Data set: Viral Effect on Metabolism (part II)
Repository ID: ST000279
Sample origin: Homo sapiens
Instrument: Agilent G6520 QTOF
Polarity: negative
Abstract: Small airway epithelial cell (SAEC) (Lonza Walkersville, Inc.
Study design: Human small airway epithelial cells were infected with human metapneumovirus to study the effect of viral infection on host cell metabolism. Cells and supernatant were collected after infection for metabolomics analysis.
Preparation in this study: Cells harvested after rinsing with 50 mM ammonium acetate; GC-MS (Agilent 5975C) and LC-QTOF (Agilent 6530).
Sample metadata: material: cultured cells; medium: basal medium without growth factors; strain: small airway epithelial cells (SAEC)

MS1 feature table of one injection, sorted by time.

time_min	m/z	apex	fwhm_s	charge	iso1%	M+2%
0.16	194.938	1.7e3	27	-	-	-
0.16	237.089	1.2e3	9	-	-	-
0.23	263.102	1.2e3	12	-	-	-
0.31	261.056	1.8e3	5	-	-	-
0.33	271.019	1.6e3	14	-	-	-
0.33	132.998	1.2e3	10	-	-	-
0.40	269.247	1.4e3	36	-	-	-
0.40	344.986	1.1e3	5	-	-	-
0.45	156.952	1.2e3	19	-	-	-
0.45	352.855	1.2e3	37	-	-	-
0.45	365.259	1.1e3	4	-	-	-
0.51	344.990	1.1e3	10	-	-	-
0.61	204.913	1.2e3	63	-	-	-
0.70	271.016	1.5e3	33	-	-	-
0.70	344.987	1.3e3	8	-	-	-
0.73	352.036	1.5e3	62	-	-	-
0.73	1041.041	1.3e3	66	1	25	-
0.75	235.181	2.0e3	80	-	-	-
0.75	194.939	1.7e3	24	-	-	-
0.80	312.987	1.4e3	73	-	-	-
0.85	291.102	1.5e3	16	-	-	-
0.85	347.014	1.3e3	16	-	-	-
0.88	194.983	1.3e3	10	-	-	-
0.88	210.923	1.1e3	17	-	-	-
0.90	327.011	1.4e3	8	-	-	-
0.91	276.047	1.2e3	32	-	-	-
0.93	307.011	2.0e3	31	-	-	-
0.95	344.992	1.5e3	21	-	-	-
0.95	286.910	1.1e3	17	-	-	-
0.96	174.958	1.3e3	18	-	-	-
0.98	261.057	1.8e3	63	-	-	-
0.98	194.939	1.5e3	56	-	-	-
0.98	116.072	1.4e3	87	-	-	-
1.00	269.044	1.6e3	72	-	-	-
1.00	208.934	1.5e3	39	-	-	-
1.00	116.998	1.2e3	71	-	-	-
1.01	192.069	1.3e3	21	-	-	-
1.03	269.247	1.4e3	58	-	-	-
1.03	250.035	1.1e3	20	-	-	-
1.03	176.982	1.1e3	18	-	-	-
1.05	263.099	1.3e3	46	-	-	-
1.06	291.103	1.1e3	6	-	-	-
1.08	383.117	1.1e3	28	-	-	-
1.10	265.027	1.2e3	19	-	-	-
1.11	211.064	2.2e3	85	-	-	-
1.15	325.021	3.4e3	10	1	28	-
1.15	194.986	1.3e3	46	-	-	-
1.21	325.182	1.4e3	29	-	-	-
1.21	414.252	1.2e3	39	-	-	-
1.21	286.049	1.1e3	10	-	-	-
1.23	365.263	1.7e3	35	-	-	-
1.25	416.266	1.3e3	41	-	-	-
1.26	307.012	1.6e3	30	-	-	-
1.28	291.101	1.5e3	27	-	-	-
1.28	352.035	1.4e3	4	-	-	-
1.30	174.956	1.1e3	35	-	-	-
1.33	275.107	1.8e3	6	-	-	-
1.35	248.053	1.7e3	29	-	-	-
1.36	325.022	3.6e3	8	-	-	-
1.40	261.059	2.0e3	14	-	-	-
1.40	265.030	1.1e3	14	-	-	-
1.41	325.019	3.1e3	15	-	-	-
1.43	366.052	1.2e3	9	-	-	-
1.46	263.103	1.1e3	11	-	-	-
1.48	263.042	2.5e3	25	-	-	-
1.48	352.038	1.3e3	12	-	-	-
1.48	397.135	1.2e3	60	-	-	-
1.48	210.925	1.2e3	7	-	-	-
1.50	98.952	1.2e3	37	-	-	-
1.51	422.326	1.4e3	15	-	-	-
1.53	530.346	2.6e3	15	1	47	-
1.55	261.057	1.9e3	9	-	-	-
1.55	325.186	1.6e3	23	-	-	-
1.55	271.016	1.4e3	10	-	-	-
1.56	532.330	1.7e3	14	1	41	-
1.56	444.973	1.4e3	22	-	-	-
1.58	452.337	1.6e3	15	-	-	-
1.58	287.100	1.4e3	69	-	-	-
1.58	682.586	1.4e3	6	1	41	-
1.60	426.284	2.3e3	15	1	32	35
1.61	352.855	1.2e3	44	-	-	-
1.63	538.518	2.7e3	7	1	41	-
1.63	599.509	2.4e3	7	-	-	-
1.63	597.519	1.9e3	6	-	-	-
1.63	534.487	1.7e3	5	-	-	-
1.63	508.471	1.5e3	5	-	-	-
1.63	601.512	1.2e3	8	-	-	-
1.63	481.202	1.1e3	5	-	-	-
1.65	242.177	3.2e3	7	-	-	-
1.65	598.535	2.6e3	6	-	-	-
1.65	450.356	2.5e3	15	-	-	-
1.65	336.325	2.4e3	7	-	-	-
1.65	313.075	1.4e3	10	-	-	-
1.65	343.170	1.4e3	5	-	-	-
1.65	60.994	1.3e3	18	-	-	-
1.66	315.287	3.0e3	5	1	25	-
1.66	401.325	2.7e3	6	-	-	-
1.66	373.294	2.5e3	5	-	-	-
1.66	205.160	2.2e3	7	-	-	-
1.66	341.305	2.1e3	6	-	-	-
1.66	375.310	1.7e3	6	-	-	-
1.66	239.234	1.4e3	4	-	-	-
1.66	403.340	1.4e3	5	-	-	-
1.66	354.853	1.3e3	22	-	-	-
1.66	239.061	1.3e3	7	-	-	-
1.66	311.172	1.2e3	8	-	-	-
1.68	223.027	1.8e3	8	-	-	-
1.68	832.602	1.3e3	4	-	-	-
1.70	389.326	3.1e3	4	-	-	-
1.70	842.587	2.7e3	6	1	47	-
1.70	803.586	1.4e3	7	-	-	-
1.70	386.817	1.2e3	31	-	-	-
1.70	388.814	1.2e3	48	-	-	-
1.71	671.458	1.6e3	7	-	-	-
1.71	645.445	1.1e3	26	-	-	-
1.73	794.551	3.6e3	25	-	-	-
1.73	781.477	3.0e3	8	-	-	-
1.73	564.342	2.6e3	8	-	-	-
1.73	767.524	2.4e3	20	-	-	-
1.73	773.466	2.3e3	7	-	-	-
1.73	361.189	2.0e3	13	-	-	-
1.73	623.372	1.6e3	5	-	-	-
1.73	606.348	1.4e3	8	-	-	-
1.73	798.493	1.4e3	7	-	-	-
1.75	414.254	3.8e3	11	-	-	-
1.75	735.537	3.4e3	20	-	-	-
1.75	738.501	2.8e3	9	-	-	-
1.75	737.532	2.7e3	23	-	-	-
1.75	318.148	2.3e3	8	-	-	-
1.75	377.189	2.1e3	8	-	-	-
1.75	430.251	1.8e3	13	-	-	-
1.75	263.041	1.6e3	9	-	-	-
1.75	647.371	1.6e3	6	-	-	-
1.75	795.536	1.4e3	5	-	-	-
1.75	617.463	1.4e3	6	-	-	-
1.75	775.447	1.3e3	9	-	-	-
1.75	589.362	1.3e3	10	-	-	-
1.75	618.343	1.2e3	5	-	-	-
1.75	799.491	1.2e3	6	-	-	-
1.75	648.356	1.2e3	6	-	-	-
1.75	758.427	1.1e3	6	-	-	-
1.76	418.251	3.4e3	11	-	-	-
1.76	174.059	3.0e3	14	-	-	-
1.76	503.278	2.6e3	8	1	53	-
1.76	404.234	2.1e3	12	-	-	-
1.76	446.269	2.1e3	8	-	-	-
1.76	590.351	1.8e3	11	-	-	-
1.76	538.324	1.7e3	5	-	-	-
1.76	633.392	1.7e3	12	-	-	-
1.76	383.122	1.5e3	8	-	-	-
1.76	539.309	1.5e3	6	-	-	-
1.76	392.242	1.4e3	16	-	-	-
1.76	557.318	1.3e3	7	-	-	-
1.76	584.345	1.2e3	16	-	-	-
1.76	405.227	1.1e3	14	-	-	-
1.76	711.427	1.1e3	9	-	-	-
1.78	291.102	3.5e3	9	-	-	-
1.78	417.266	3.5e3	7	-	-	-
1.78	475.300	3.4e3	8	-	-	-
1.78	391.242	2.9e3	6	-	-	-
1.78	418.255	2.9e3	10	-	-	-
1.78	220.066	2.8e3	9	-	-	-
1.78	262.075	2.4e3	8	-	-	-
1.78	474.266	2.3e3	9	-	-	-
1.78	365.109	2.2e3	7	-	-	-
1.78	61.989	2.2e3	9	-	-	-
1.78	625.386	2.2e3	9	-	-	-
1.78	556.325	2.0e3	14	-	-	-
1.78	132.997	2.0e3	31	-	-	-
1.78	565.324	1.9e3	14	-	-	-
1.78	286.100	1.9e3	6	-	-	-
1.78	495.282	1.9e3	14	-	-	-
1.78	543.300	1.8e3	6	-	-	-
1.78	733.544	1.8e3	5	-	-	-
1.78	486.256	1.8e3	7	-	-	-
1.78	497.282	1.7e3	12	-	-	-
1.78	500.264	1.6e3	7	-	-	-
1.78	327.015	1.5e3	4	-	-	-
1.78	629.362	1.4e3	9	-	-	-
1.78	369.103	1.3e3	10	-	-	-
1.78	468.255	1.3e3	7	-	-	-
1.78	347.090	1.3e3	4	-	-	-
1.78	627.363	1.2e3	13	-	-	-
1.80	591.336	3.5e3	20	-	-	-
1.80	663.352	3.4e3	8	-	-	-
1.80	275.106	3.4e3	9	-	-	-
1.80	325.021	3.3e3	7	-	-	-
1.80	274.053	3.3e3	6	-	-	-
1.80	463.286	2.9e3	8	-	-	-
1.80	365.114	2.8e3	8	-	-	-
1.80	599.378	2.8e3	19	-	-	-
1.80	255.027	2.7e3	95	-	-	-
1.80	517.282	2.6e3	7	-	-	-
1.80	592.330	2.6e3	12	1	60	-
1.80	513.293	2.6e3	6	-	-	-
1.80	529.291	2.6e3	7	-	-	-
1.80	661.372	2.5e3	8	1	66	-
1.80	488.271	2.5e3	7	-	-	-
1.80	334.145	2.4e3	9	-	-	-
1.80	365.227	2.3e3	7	-	-	-
